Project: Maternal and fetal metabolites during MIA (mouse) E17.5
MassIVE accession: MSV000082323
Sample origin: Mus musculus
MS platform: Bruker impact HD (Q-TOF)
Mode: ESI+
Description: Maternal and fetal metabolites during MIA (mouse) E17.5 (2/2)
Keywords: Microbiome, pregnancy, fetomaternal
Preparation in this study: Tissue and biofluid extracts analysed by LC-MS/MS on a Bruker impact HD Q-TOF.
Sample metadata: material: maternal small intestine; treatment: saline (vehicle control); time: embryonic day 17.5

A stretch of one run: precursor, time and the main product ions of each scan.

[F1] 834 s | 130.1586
[109.0193,12] [111.0227,5] [116.9637,12] [118.9678,15] [119.9670,11] [130.1588,100]

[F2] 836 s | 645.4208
[80.9472,100] [82.9468,19] [87.0452,9] [99.0826,13] [166.1312,8] [231.0708,9] [287.1868,12] [313.9599,12] [332.0608,11] [412.7373,10] [440.2341,9] [479.1825,11] [481.2425,10] [565.3511,8] [580.9653,8] [587.4626,65] [588.4334,12] [588.4742,31] [588.5180,14] [600.6755,13] [603.4028,10] [641.9562,14] [642.4125,13] [642.4814,12] [643.5261,14] [643.5783,17] [643.6183,24] [645.4236,79]

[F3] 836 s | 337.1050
[80.9480,9] [82.9422,5] [132.9926,11] [163.1508,5] [194.0669,4] [195.0756,6] [221.1214,5] [242.8468,4] [254.2045,9] [301.1108,6] [321.1484,5] [330.9347,6] [335.2234,11] [335.3184,8] [337.1018,100]

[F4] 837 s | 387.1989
[80.9617,4] [85.9335,4] [115.9640,5] [117.9458,4] [168.0761,5] [176.9881,3] [203.0236,5] [216.8833,4] [216.9292,10] [230.7903,7] [247.0312,5] [277.0243,7] [284.8109,7] [295.1716,11] [320.9302,8] [321.1384,4] [321.3246,8] [321.8638,5] [323.1548,7] [329.1281,5] [341.1925,20] [346.9827,4] [358.8633,11] [373.2105,10] [385.2555,71] [387.2010,100]

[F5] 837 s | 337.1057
[80.9415,6] [82.9487,8] [95.0924,10] [97.1041,10] [160.9929,7] [164.1845,15] [181.1498,11] [211.9316,10] [225.0406,6] [248.1669,7] [257.0494,12] [267.1194,5] [320.1526,9] [334.1780,5] [335.1928,15] [335.2283,27] [337.1043,100]

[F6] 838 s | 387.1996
[80.9526,4] [97.1022,7] [155.0163,4] [184.8872,6] [190.9088,6] [218.9267,4] [227.0234,4] [237.2102,6] [239.2404,4] [241.1194,4] [278.0125,4] [284.0121,4] [304.9344,5] [318.3047,7] [324.2078,10] [324.3351,6] [325.1747,6] [339.1833,5] [339.3438,6] [341.1983,7] [344.7173,7] [349.8543,4] [361.1108,6] [384.7393,4] [385.1930,6] [385.2535,35] [385.2870,18] [387.1995,100]

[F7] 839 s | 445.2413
[133.9756,3] [134.0902,6] [158.9638,3] [179.0806,3] [206.0950,4] [226.9532,3] [235.1325,2] [256.0597,3] [333.2850,2] [353.2328,3] [357.1854,4] [363.2753,2] [368.9801,2] [369.0423,2] [369.2224,4] [370.0061,3] [399.2181,4] [400.2519,9] [401.9852,3] [402.9748,3] [410.2347,5] [437.8022,2] [437.9643,4] [438.0033,5] [443.2797,7] [443.3299,23] [443.4269,3] [445.2432,100]

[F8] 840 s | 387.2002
[97.0986,8] [111.1178,4] [129.0650,5] [137.0553,4] [169.0476,4] [175.0383,4] [184.8896,5] [190.9013,6] [206.0158,4] [212.2122,5] [216.9228,8] [217.0342,4] [229.0271,5] [231.1224,6] [237.2166,8] [247.0289,4] [255.1178,5] [259.0556,4] [316.7216,5] [320.1378,4] [329.1030,4] [341.1846,6] [353.9747,6] [367.1873,4] [381.9766,4] [385.1607,4] [385.2595,38] [387.1978,100]

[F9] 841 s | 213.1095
[125.1019,11] [130.0877,48] [170.1882,10] [171.0659,14] [175.0417,8] [194.0446,5] [195.1440,8] [198.9558,10] [213.1102,100]

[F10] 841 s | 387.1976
[77.0033,4] [80.9477,13] [138.9342,6] [139.1136,5] [149.0208,5] [175.9530,3] [189.0056,4] [205.1630,4] [220.8736,4] [229.0233,5] [231.0200,3] [237.2213,3] [289.6796,8] [290.1012,4] [324.1684,4] [324.2251,11] [325.2173,4] [340.2200,3] [341.2012,11] [342.1989,8] [356.2135,5] [369.3996,4] [381.9588,3] [383.1591,5] [384.9514,4] [385.2545,61] [385.2937,17] [387.2023,100]

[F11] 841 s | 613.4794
[82.9435,3] [87.0436,6] [164.9266,3] [223.1069,3] [269.1840,3] [282.2852,3] [292.2123,4] [298.2711,4] [300.1295,2] [300.2069,3] [311.2533,3] [317.1219,3] [337.2692,3] [423.2040,3] [486.9848,4] [496.0545,2] [510.3183,2] [570.6371,4] [588.8729,3] [598.1019,3] [604.4164,4] [610.7484,3] [611.2592,7] [611.3906,49] [611.4872,4] [611.5775,2] [611.8892,26] [613.4799,100]

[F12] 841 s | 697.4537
[80.9477,99] [87.0466,42] [136.0494,20] [190.9021,22] [203.1264,15] [300.9529,16] [315.8628,16] [358.8151,21] [363.1427,15] [364.7784,18] [380.2790,15] [386.2181,15] [403.2845,22] [415.0214,15] [457.2719,17] [545.3651,16] [617.5215,18] [630.0045,15] [638.9909,14] [639.2816,22] [639.4587,24] [639.5009,87] [640.4993,62] [651.4235,15] [651.8909,27] [656.9774,15] [675.4534,16] [697.4581,100]
